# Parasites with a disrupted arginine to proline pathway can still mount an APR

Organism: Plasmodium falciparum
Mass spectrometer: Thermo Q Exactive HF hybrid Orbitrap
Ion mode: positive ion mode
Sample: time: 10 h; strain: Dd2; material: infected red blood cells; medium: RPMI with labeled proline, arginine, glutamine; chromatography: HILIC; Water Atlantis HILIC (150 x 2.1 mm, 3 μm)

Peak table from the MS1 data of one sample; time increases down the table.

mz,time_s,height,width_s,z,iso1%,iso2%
129.139,822,6.3e5,4,-,-,-
100.076,822,3.9e6,1,-,-,-
167.013,822,5.2e5,5,-,-,-
216.085,823,2.3e6,4,-,-,-
141.958,823,9.9e5,5,-,-,-
84.960,823,6.2e5,5,-,-,-
184.073,823,4.5e5,9,-,-,-
158.027,823,3.3e6,7,-,-,-
231.116,823,1.4e6,45,-,-,-
141.000,823,1.2e6,3,-,-,-
118.065,823,8.3e5,3,-,-,-
163.133,824,6.8e5,3,-,-,-
125.986,824,1.4e6,2,-,-,-
216.085,824,2.0e6,2,-,-,-
74.096,824,9.6e5,3,-,-,-
141.958,825,9.5e5,2,-,-,-
216.085,825,2.2e6,4,-,-,-
141.000,825,1.2e6,1,-,-,-
100.076,825,3.6e6,3,-,-,-
158.027,825,3.5e6,5,-,-,-
196.170,826,4.0e6,3,-,-,-
141.958,826,1.0e6,2,-,-,-
167.013,826,4.6e5,2,-,-,-
129.139,826,5.7e5,2,-,-,-
118.065,827,7.8e5,2,-,-,-
172.133,827,9.2e5,3,-,-,-
118.086,828,1.1e6,4,-,-,-
141.000,828,1.1e6,2,-,-,-
74.096,828,9.8e5,5,-,-,-
194.154,828,4.4e5,10,-,-,-
125.986,828,1.4e6,4,-,-,-
141.958,828,1.0e6,1,-,-,-
129.139,828,5.6e5,2,-,-,-
167.013,828,4.8e5,2,-,-,-
144.982,829,5.1e5,5,-,-,-
118.086,829,1.2e6,2,-,-,-
141.000,829,1.1e6,3,-,-,-
130.159,829,8.0e5,5,-,-,-
129.139,829,5.8e5,1,-,-,-
196.169,830,4.1e6,1,-,-,-
172.133,830,1.0e6,7,1,13,-
163.133,830,6.6e5,5,-,-,-
100.075,830,3.6e6,3,-,-,-
84.960,830,5.8e5,4,-,-,-
158.027,830,2.7e6,2,-,-,-
147.168,830,8.0e5,7,-,-,-
118.086,830,1.2e6,6,-,-,-
147.168,832,7.9e5,4,-,-,-
167.013,832,5.5e5,9,-,-,-
100.075,832,3.8e6,3,-,-,-
184.073,832,4.5e5,3,-,-,-
163.133,832,6.2e5,2,-,-,-
129.139,833,5.7e5,2,-,-,-
158.027,833,3.7e6,3,-,-,-
141.000,833,1.2e6,2,-,-,-
214.095,833,4.1e5,18,1,9,-
216.085,833,2.2e6,7,-,-,-
118.065,833,8.1e5,3,-,-,-
163.133,833,6.7e5,3,-,-,-
199.188,833,8.4e5,6,1,7,-
196.169,834,4.2e6,5,-,-,-
125.986,835,1.6e6,4,-,-,-
74.096,835,9.4e5,3,-,-,-
163.133,835,7.2e5,3,-,-,-
194.154,835,4.4e5,9,-,-,-
100.075,835,3.9e6,4,-,-,-
141.958,835,1.1e6,7,-,-,-
84.960,835,5.8e5,3,-,-,-
196.169,836,4.1e6,4,1,14,-
182.985,836,7.7e5,9,-,-,-
141.000,836,1.2e6,3,-,-,-
199.189,836,7.5e5,2,-,-,-
215.089,836,4.1e5,17,-,-,-
216.085,836,2.4e6,4,-,-,-
118.065,837,8.0e5,1,-,-,-
197.173,837,5.0e5,1,-,-,-
100.075,837,3.6e6,2,-,-,-
130.159,837,8.3e5,2,-,-,-
84.960,837,6.2e5,2,-,-,-
158.027,837,3.2e6,3,-,-,-
74.096,837,1.0e6,2,-,-,-
144.982,838,5.0e5,7,-,-,-
171.149,838,4.2e5,10,-,-,-
74.096,838,1.0e6,4,-,-,-
172.133,839,1.0e6,7,-,-,-
100.075,839,3.7e6,2,-,-,-
125.986,839,1.4e6,4,-,-,-
182.985,839,7.9e5,3,-,-,-
141.958,839,1.1e6,3,-,-,-
129.139,839,5.0e5,2,-,-,-
130.159,839,8.3e5,4,-,-,-
118.086,840,1.1e6,2,-,-,-
147.168,840,7.7e5,4,-,-,-
167.013,840,5.3e5,4,-,-,-
196.169,840,4.1e6,3,-,-,-
163.133,840,6.6e5,3,-,-,-
129.139,841,5.3e5,3,-,-,-
118.065,841,7.6e5,2,-,-,-
84.960,841,5.5e5,1,-,-,-
125.986,842,1.4e6,3,-,-,-
